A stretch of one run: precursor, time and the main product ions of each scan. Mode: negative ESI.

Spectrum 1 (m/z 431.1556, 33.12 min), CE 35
mz  int
131.003  24
142.988  10
148.909  89
150.040  7
160.907  11
179.000  11
191.005  33
220.942  6
233.080  6
250.868  9
293.208  5
299.161  100
300.142  23
387.824  4

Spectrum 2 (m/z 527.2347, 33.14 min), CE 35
mz  int
227.140  6
272.305  8
307.321  6
347.334  61
351.271  40
365.295  83
437.359  9
441.094  8
447.101  8
467.252  21
481.128  6
483.212  47
491.325  7
509.339  100

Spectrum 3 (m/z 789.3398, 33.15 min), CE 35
mz  int
263.048  1
286.226  1
301.057  3
306.686  2
319.266  1
357.271  2
431.280  2
440.138  1
463.101  3
479.273  2
481.325  100
745.383  2
771.403  3

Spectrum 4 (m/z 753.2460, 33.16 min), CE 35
mz  int
325.000  19
401.210  62
431.328  15
443.266  50
444.729  59
445.345  100
601.767  18
603.487  15
667.240  30
709.447  15
732.345  22
733.263  21
735.079  31
735.712  17

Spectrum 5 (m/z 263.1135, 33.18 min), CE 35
mz  int
138.940  4
172.950  5
175.054  13
176.058  13
200.967  6
205.909  5
214.942  7
219.016  49
220.159  4
229.111  6
230.919  6
235.049  5
245.264  100
248.285  20

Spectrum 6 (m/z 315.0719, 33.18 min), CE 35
mz  int
108.904  3
134.938  3
153.022  100
161.025  1

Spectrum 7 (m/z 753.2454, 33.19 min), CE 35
mz  int
275.999  22
321.015  46
401.182  40
445.121  100
581.015  28
645.207  30
657.142  16
667.337  34
669.359  28
691.159  22
708.713  32
730.669  38
734.350  38
735.446  18

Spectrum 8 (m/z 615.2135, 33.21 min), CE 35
mz  int
263.169  47
282.796  65
306.730  30
431.205  35
453.197  57
484.296  33
499.567  52
527.365  31
547.353  35
550.750  30
555.263  100
571.456  34
596.693  70
606.453  89

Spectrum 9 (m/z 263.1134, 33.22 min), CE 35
mz  int
108.092  6
153.167  4
174.968  22
187.079  3
198.958  12
201.091  11
217.051  14
219.079  17
221.239  17
227.196  8
229.153  8
233.121  23
245.239  100
248.196  50

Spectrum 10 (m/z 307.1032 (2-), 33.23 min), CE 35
mz  int
133.066  13
134.918  23
136.080  22
153.089  71
188.935  35
191.147  34
192.091  100
201.219  15
215.149  16
219.039  46
243.080  18
244.997  16
263.013  17
289.263  54

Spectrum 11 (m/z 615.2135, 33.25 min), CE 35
mz  int
269.181  22
370.911  24
410.984  45
430.792  27
431.453  90
435.178  27
453.274  54
495.142  25
529.176  85
538.165  34
573.296  22
578.511  31
588.559  43
597.163  100

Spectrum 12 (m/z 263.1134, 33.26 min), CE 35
mz  int
99.079  2
160.036  6
187.003  5
189.147  6
202.888  18
204.816  9
215.071  15
217.077  53
219.069  100
220.077  15
233.136  6
235.062  24
244.985  67
247.994  35

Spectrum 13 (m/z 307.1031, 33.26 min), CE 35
mz  int
136.090  16
152.981  100
186.810  10
191.025  24
191.996  89
201.170  10
215.182  21
219.206  54
241.141  18
246.842  12
253.189  16
261.103  40
262.990  25
289.239  35

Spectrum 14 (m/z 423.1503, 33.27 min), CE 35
mz  int
156.981  16
161.042  10
173.042  6
174.859  21
247.143  21
251.076  16
261.196  7
305.264  7
335.185  10
361.203  13
363.268  36
377.171  6
387.312  8
405.183  100

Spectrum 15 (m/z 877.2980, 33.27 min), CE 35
mz  int
401.187  83
431.277  65
445.365  27
486.292  22
523.487  19
577.217  22
579.465  24
628.535  43
744.739  25
756.406  25
816.286  33
832.161  52
833.523  100
859.387  39

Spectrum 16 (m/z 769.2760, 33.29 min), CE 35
mz  int
289.193  3
292.986  6
335.215  2
337.128  2
431.285  100
473.149  2
550.178  2
607.388  4
648.742  2
671.257  2
709.114  10
739.348  2
750.724  2
751.509  2

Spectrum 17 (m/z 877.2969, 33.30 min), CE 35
mz  int
401.117  100
431.310  28
445.073  46
455.275  31
484.365  27
485.375  44
554.090  32
559.885  24
629.524  25
819.155  85
828.106  32
832.792  29
833.630  25
858.346  68

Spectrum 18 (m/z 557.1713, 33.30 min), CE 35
mz  int
349.152  14
366.104  2
375.174  7
376.222  9
377.173  18
443.208  3
469.072  5
509.384  3
511.144  10
513.357  100
522.280  5
527.147  3
539.302  13
540.239  6

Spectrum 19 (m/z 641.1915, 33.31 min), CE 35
mz  int
185.234  27
267.130  27
316.979  45
438.141  34
444.445  34
461.212  38
479.212  90
527.470  48
554.765  46
560.530  35
594.773  42
597.339  100
610.611  35
623.537  97

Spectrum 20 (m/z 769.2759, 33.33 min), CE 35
mz  int
292.856  3
299.095  2
336.778  4
345.367  2
431.274  100
469.333  2
610.271  2
679.478  1
682.153  2
683.259  2
709.306  9
722.865  2
724.219  2
725.261  2

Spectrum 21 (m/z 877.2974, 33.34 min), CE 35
mz  int
385.066  24
401.146  100
431.184  51
445.114  42
487.396  24
577.210  22
629.021  23
648.479  36
779.058  41
801.097  56
833.112  51
844.413  25
845.986  42
858.438  51

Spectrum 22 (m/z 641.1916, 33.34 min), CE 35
mz  int
279.324  13
314.103  23
317.233  15
431.442  24
449.218  47
456.510  19
465.323  22
472.007  18
479.084  100
517.343  51
597.211  52
605.373  24
622.418  15
623.354  70

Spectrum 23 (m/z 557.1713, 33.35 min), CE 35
mz  int
343.053  12
347.157  7
349.097  15
377.070  23
395.283  13
411.424  7
481.335  7
497.077  9
507.274  9
511.001  28
512.794  20
513.401  100
525.286  12
539.429  17

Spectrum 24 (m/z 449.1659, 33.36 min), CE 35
mz  int
153.031  21
170.931  6
180.148  7
269.311  27
287.251  37
367.387  7
385.321  52
395.328  11
401.259  10
403.111  100
404.104  7
405.262  38
413.248  12
431.352  28

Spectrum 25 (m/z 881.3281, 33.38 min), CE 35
mz  int
405.069  100
423.159  11
449.076  11
456.652  14
469.721  42
482.093  10
525.766  33
581.289  11
632.697  13
676.101  15
795.373  15
860.995  20
864.774  10
872.090  22

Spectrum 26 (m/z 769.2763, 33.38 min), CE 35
mz  int
292.902  5
336.896  7
431.205  100
455.234  2
557.105  2
593.349  3
643.319  2
645.332  3
646.262  3
683.591  2
697.478  6
709.174  14
725.503  2
750.718  3

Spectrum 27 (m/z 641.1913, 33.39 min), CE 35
mz  int
304.982  13
308.122  21
317.161  100
479.061  82
525.356  13
555.434  17
559.727  17
565.188  27
567.312  13
579.270  18
595.322  38
597.204  93
602.285  18
623.195  44

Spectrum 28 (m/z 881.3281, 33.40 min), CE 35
mz  int
405.271  67
449.025  55
450.211  23
484.049  71
596.193  25
701.797  28
721.472  20
756.313  23
806.119  19
829.316  24
838.219  29
846.367  47
864.395  100
872.334  33

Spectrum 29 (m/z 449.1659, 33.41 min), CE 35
mz  int
155.088  5
223.121  3
269.311  3
286.947  5
308.162  2
345.164  2
359.314  3
361.124  2
379.101  2
385.266  50
400.863  3
403.077  100
405.190  31
431.179  11

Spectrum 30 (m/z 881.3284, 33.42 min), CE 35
mz  int
363.409  36
405.280  72
449.232  43
521.646  42
544.076  32
632.396  38
705.332  34
765.604  30
766.916  29
790.229  46
836.742  37
837.761  100
859.083  49
862.377  52

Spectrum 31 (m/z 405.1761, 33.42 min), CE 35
mz  int
148.864  1
160.977  6
179.061  1
183.022  1
220.927  2
225.175  4
243.032  2
267.145  9
328.931  1
345.220  100
359.216  1
361.043  3
363.171  21
387.197  4

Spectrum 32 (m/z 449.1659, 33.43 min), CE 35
mz  int
153.105  12
154.806  9
229.127  7
260.208  7
294.156  15
308.048  6
378.227  7
385.300  52
386.250  60
388.176  21
403.429  55
404.331  100
406.001  47
432.239  39

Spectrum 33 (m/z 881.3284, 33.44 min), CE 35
mz  int
432.224  39
494.231  42
519.622  37
543.901  47
584.827  53
669.439  32
692.482  41
742.228  100
743.591  56
748.539  39
794.333  39
847.758  58
864.846  42
865.538  84

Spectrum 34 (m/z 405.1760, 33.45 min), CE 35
mz  int
148.992  1
160.976  4
201.057  1
221.017  4
224.940  3
240.983  1
242.994  1
267.083  9
297.064  1
345.141  100
359.173  2
361.188  2
363.208  18
387.294  2

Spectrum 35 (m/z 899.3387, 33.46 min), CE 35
mz  int
345.262  12
363.363  6
403.821  7
405.139  100
449.149  48
450.123  5
499.703  5
529.696  3
627.359  3
715.151  4
789.660  9
813.367  3
854.581  7
881.037  9

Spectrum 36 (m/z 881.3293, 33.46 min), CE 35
mz  int
405.060  73
449.041  84
542.527  35
632.388  32
657.729  100
733.282  41
751.330  43
763.193  41
782.681  57
827.323  54
836.783  79
850.356  32
862.774  83
871.474  94

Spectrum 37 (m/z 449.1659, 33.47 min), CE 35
mz  int
153.098  7
178.925  7
244.067  13
287.274  6
288.148  11
305.782  10
345.023  6
385.297  13
386.267  8
388.255  8
403.318  18
404.205  100
406.311  19
432.401  10

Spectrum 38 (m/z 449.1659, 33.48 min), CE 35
mz  int
289.153  5
345.183  3
405.152  100
407.167  2
433.238  2

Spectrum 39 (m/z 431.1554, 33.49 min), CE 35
mz  int
124.896  6
130.877  27
142.953  12
148.995  84
160.845  17
179.005  8
191.093  23
220.843  5
250.852  15
269.009  6
299.200  100
385.133  6
387.404  8
413.017  17

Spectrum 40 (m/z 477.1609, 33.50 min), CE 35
mz  int
313.898  3
340.263  2
345.139  5
391.361  2
394.261  2
413.330  3
416.125  2
417.255  4
418.267  2
431.232  100
433.347  2
434.472  2
435.250  2
458.687  7

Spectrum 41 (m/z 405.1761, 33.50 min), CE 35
mz  int
118.997  1
160.935  5
179.136  2
183.065  1
201.106  2
220.856  2
225.201  4
267.010  6
345.239  100
359.169  3
361.254  1
363.213  18
386.071  2
387.203  2

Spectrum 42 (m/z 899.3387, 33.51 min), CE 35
mz  int
345.223  24
405.172  100
417.241  7
444.347  5
447.849  6
449.059  64
680.227  17
689.739  11
737.222  9
794.604  13
813.199  5
854.053  10
879.595  4
881.488  10

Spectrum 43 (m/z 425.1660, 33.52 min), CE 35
mz  int
188.973  5
263.210  8
284.929  3
285.916  3
292.075  3
293.323  8
319.375  3
335.224  4
365.196  5
379.173  100
381.368  8
383.193  19
406.025  3
407.282  9

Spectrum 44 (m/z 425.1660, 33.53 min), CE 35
mz  int
263.260  4
284.980  6
293.289  12
335.163  3
365.244  5
366.271  3
377.170  2
378.090  3
379.326  100
381.222  4
383.123  12
397.095  2
406.219  4
407.178  2

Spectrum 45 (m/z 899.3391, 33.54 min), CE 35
mz  int
345.328  13
346.347  10
373.244  9
405.256  100
447.236  5
448.965  46
481.457  5
501.228  4
625.003  7
665.411  5
666.365  4
689.301  12
745.369  7
855.349  9

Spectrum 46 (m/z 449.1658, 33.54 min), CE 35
mz  int
180.233  13
270.321  22
283.329  11
287.278  16
343.073  13
354.209  11
386.115  28
386.901  12
403.142  99
404.196  100
405.100  12
406.194  65
432.170  40
440.833  14

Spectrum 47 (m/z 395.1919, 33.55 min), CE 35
mz  int
233.248  2
279.109  1
335.211  13
349.282  100
351.255  2
353.290  24
377.353  11

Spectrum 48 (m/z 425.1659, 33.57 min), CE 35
mz  int
174.890  2
182.941  3
243.123  3
262.224  4
263.151  4
285.107  5
293.333  10
343.233  5
364.290  3
365.212  3
379.209  100
383.209  10
406.735  3
407.472  4

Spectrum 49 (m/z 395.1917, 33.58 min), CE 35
mz  int
215.238  6
233.176  3
306.991  1
321.239  1
335.123  11
349.243  100
351.206  4
353.286  29
359.279  2
377.215  21

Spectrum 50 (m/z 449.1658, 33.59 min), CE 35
mz  int
289.112  6
345.155  3
405.144  100
407.345  2
433.055  1

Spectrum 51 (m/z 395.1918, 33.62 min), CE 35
mz  int
187.066  2
215.049  6
233.100  6
267.127  2
278.994  2
318.316  2
333.024  2
335.188  19
349.257  100
351.176  4
353.264  41
359.379  5
365.316  3
377.321  36

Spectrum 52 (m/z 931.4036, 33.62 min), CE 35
mz  int
404.732  14
405.332  100
449.051  56
481.197  31
513.222  15
609.075  22
720.392  31
726.995  44
733.560  18
827.584  16
869.004  22
885.431  15
887.229  15
913.173  37

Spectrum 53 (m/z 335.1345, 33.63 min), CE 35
mz  int
111.020  5
173.041  100
317.235  2

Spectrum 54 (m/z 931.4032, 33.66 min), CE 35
mz  int
345.242  33
405.278  67
446.716  23
448.970  73
481.100  100
484.927  16
543.379  25
625.349  26
721.349  22
870.272  19
887.446  27
899.335  31
909.340  44
912.933  22

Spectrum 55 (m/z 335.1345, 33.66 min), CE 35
mz  int
111.013  5
173.027  100
317.227  2

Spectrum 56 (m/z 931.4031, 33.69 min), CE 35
mz  int
308.140  20
405.288  100
445.432  36
449.150  62
450.041  14
481.178  38
499.477  10
545.393  14
607.616  9
769.406  24
808.724  10
845.562  12
887.478  17
912.677  9

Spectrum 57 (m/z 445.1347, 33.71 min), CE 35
mz  int
157.001  24
159.016  5
160.997  32
175.040  32
203.170  8
241.106  20
251.136  7
269.216  54
327.173  12
383.148  30
385.199  88
401.372  7
409.215  10
427.282  100

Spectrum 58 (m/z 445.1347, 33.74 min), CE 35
mz  int
156.984  17
159.073  7
161.085  17
175.007  40
241.200  9
251.068  8
269.099  71
327.138  8
337.183  5
383.227  24
385.238  63
399.347  6
409.079  8
427.279  100

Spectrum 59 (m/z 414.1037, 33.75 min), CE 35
mz  int
118.010  3
135.940  55
137.031  3
190.053  3
208.010  7
234.082  18
252.089  100
297.982  1
299.094  3
367.172  84
368.329  23
396.129  21

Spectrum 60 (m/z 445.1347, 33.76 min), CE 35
mz  int
156.928  15
161.034  20
174.985  21
193.010  4
241.226  2
269.178  49
309.116  6
327.262  22
337.316  3
383.162  29
385.249  35
401.301  4
409.152  3
427.273  100

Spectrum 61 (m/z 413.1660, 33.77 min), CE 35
mz  int
367.197  100

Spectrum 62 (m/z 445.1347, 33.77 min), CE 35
mz  int
129.041  4
157.039  21
161.032  26
174.950  37
176.085  4
269.185  50
270.178  9
327.229  8
383.164  17
385.331  40
386.206  16
409.170  6
427.163  100
428.238  28

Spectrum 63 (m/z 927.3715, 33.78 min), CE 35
mz  int
445.233  100
446.209  5
475.976  3
481.403  2
494.571  4
541.610  3
569.536  5
593.433  3
772.581  5
819.502  5
837.753  2
899.845  3
900.509  4
909.168  10

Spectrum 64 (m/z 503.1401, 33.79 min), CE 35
mz  int
279.966  5
318.929  5
323.283  11
341.199  24
359.152  6
383.312  10
413.093  9
457.176  100
458.811  7
467.361  16
475.169  8
484.277  7
485.013  23
494.825  5

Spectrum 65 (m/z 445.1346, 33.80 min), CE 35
mz  int
157.008  12
161.010  34
175.010  43
269.171  56
270.180  10
327.205  7
365.240  7
383.260  27
384.191  6
385.151  48
386.238  21
409.307  9
427.167  100
428.263  30

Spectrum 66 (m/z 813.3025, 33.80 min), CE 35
mz  int
273.920  3
445.352  100
584.437  3
651.542  5
674.427  5
715.126  3
725.990  3
729.726  4
732.381  8
766.981  10
769.377  5
791.790  6
794.710  5
804.120  6

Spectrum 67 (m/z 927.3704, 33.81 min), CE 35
mz  int
377.155  4
445.199  100
446.283  11
480.323  4
481.429  9
529.107  4
736.745  5
751.446  10
763.376  12
819.257  4
877.174  9
900.689  4
908.311  7
909.208  8

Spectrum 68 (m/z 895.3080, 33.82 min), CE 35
mz  int
284.199  1
344.871  2
405.082  9
445.248  100
446.255  7
447.182  13
448.305  4
449.199  7
525.326  3
526.693  2
617.376  1
650.408  1
809.306  1
877.274  1

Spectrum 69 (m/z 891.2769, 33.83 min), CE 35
mz  int
445.286  100
873.372  1

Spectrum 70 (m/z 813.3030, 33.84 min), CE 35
mz  int
366.219  2
445.252  100
457.329  2
462.048  2
542.482  3
631.476  4
637.444  3
660.635  2
705.356  3
724.931  3
769.420  3
777.931  2
794.752  2
795.466  2

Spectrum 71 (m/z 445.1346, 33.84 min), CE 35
mz  int
157.023  20
159.045  6
161.008  27
175.058  43
176.017  5
251.211  6
269.082  60
270.277  16
327.160  10
383.330  21
385.184  78
386.201  27
427.212  100
428.288  35

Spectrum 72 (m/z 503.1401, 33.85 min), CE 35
mz  int
251.129  2
272.889  2
311.104  3
323.008  4
341.165  9
359.338  2
371.135  2
443.349  4
457.249  100
458.137  4
459.241  4
467.382  4
485.109  9
494.214  5

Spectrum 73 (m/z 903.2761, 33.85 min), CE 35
mz  int
445.297  100

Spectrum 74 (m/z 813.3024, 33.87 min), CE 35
mz  int
337.191  1
355.349  2
365.441  1
381.269  1
389.921  2
445.208  100
543.473  1
603.522  1
654.360  2
680.371  3
722.172  1
727.711  1
769.132  3
781.282  2

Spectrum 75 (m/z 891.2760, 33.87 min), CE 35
mz  int
445.302  100

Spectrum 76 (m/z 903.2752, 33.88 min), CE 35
mz  int
445.230  100

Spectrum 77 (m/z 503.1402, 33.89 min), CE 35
mz  int
221.175  3
300.262  3
323.149  5
341.220  14
358.973  8
397.459  3
411.289  13
443.109  4
454.340  4
457.220  100
459.165  8
467.399  8
483.454  4
485.336  9

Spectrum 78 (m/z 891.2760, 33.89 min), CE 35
mz  int
445.238  100
446.268  8
463.363  1
711.424  2
874.696  2

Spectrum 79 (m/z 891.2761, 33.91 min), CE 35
mz  int
445.294  100

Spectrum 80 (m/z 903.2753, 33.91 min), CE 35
mz  int
445.219  100

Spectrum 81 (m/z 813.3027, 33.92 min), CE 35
mz  int
445.277  100
479.397  1
681.399  3
699.592  9
734.590  1
770.244  2
778.241  5
795.825  2
796.465  14

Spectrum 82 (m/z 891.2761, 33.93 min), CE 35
mz  int
445.229  100
446.289  4
852.390  1
873.286  1

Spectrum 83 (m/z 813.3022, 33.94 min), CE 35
mz  int
365.389  1
445.235  100
778.398  1
795.237  1
796.437  3

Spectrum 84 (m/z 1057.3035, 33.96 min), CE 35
mz  int
384.223  18
499.224  26
657.744  35
851.409  13
975.062  100
1039.716  6

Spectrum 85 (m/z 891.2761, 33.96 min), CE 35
mz  int
281.972  2
422.069  3
445.242  100
446.278  31
540.520  7
607.227  3
635.397  2
671.445  2
802.508  3
806.350  2
847.319  6
856.465  4
871.552  3
873.528  6

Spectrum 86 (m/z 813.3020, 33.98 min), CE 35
mz  int
445.266  100
769.417  1
778.402  1
796.358  2

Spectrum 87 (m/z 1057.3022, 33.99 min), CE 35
mz  int
537.119  23
751.450  22
917.650  28
1038.493  33
1039.827  100

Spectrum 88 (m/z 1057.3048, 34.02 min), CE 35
mz  int
597.162  23
1020.752  21
1038.990  100

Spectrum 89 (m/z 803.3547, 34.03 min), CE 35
mz  int
382.303  18
391.148  21
411.076  22
435.105  20
459.111  17
467.212  17
553.319  25
594.259  43
623.385  17
626.723  15
671.349  17
680.395  100
683.323  15
779.925  31

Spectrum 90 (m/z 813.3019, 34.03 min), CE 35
mz  int
445.401  14
454.145  17
457.169  21
528.728  11
609.572  13
682.586  12
700.419  24
728.549  14
737.397  19
769.363  23
770.611  12
796.356  30
797.439  100
798.630  18

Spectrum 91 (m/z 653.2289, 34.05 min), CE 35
mz  int
353.238  20
375.336  13
378.347  9
477.512  51
554.285  11
565.410  16
569.131  28
593.255  15
609.425  100
635.261  14

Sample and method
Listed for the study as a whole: Petroselinum crispum, blank sample
Mass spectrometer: LTQ-FT (Thermo Fisher Scientific)
Sample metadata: treatment: cultivation shelf grown, 34S labeled; organism: Petroselinum crispum; tissue: shoot
Project: LC-MS analysis of parsley
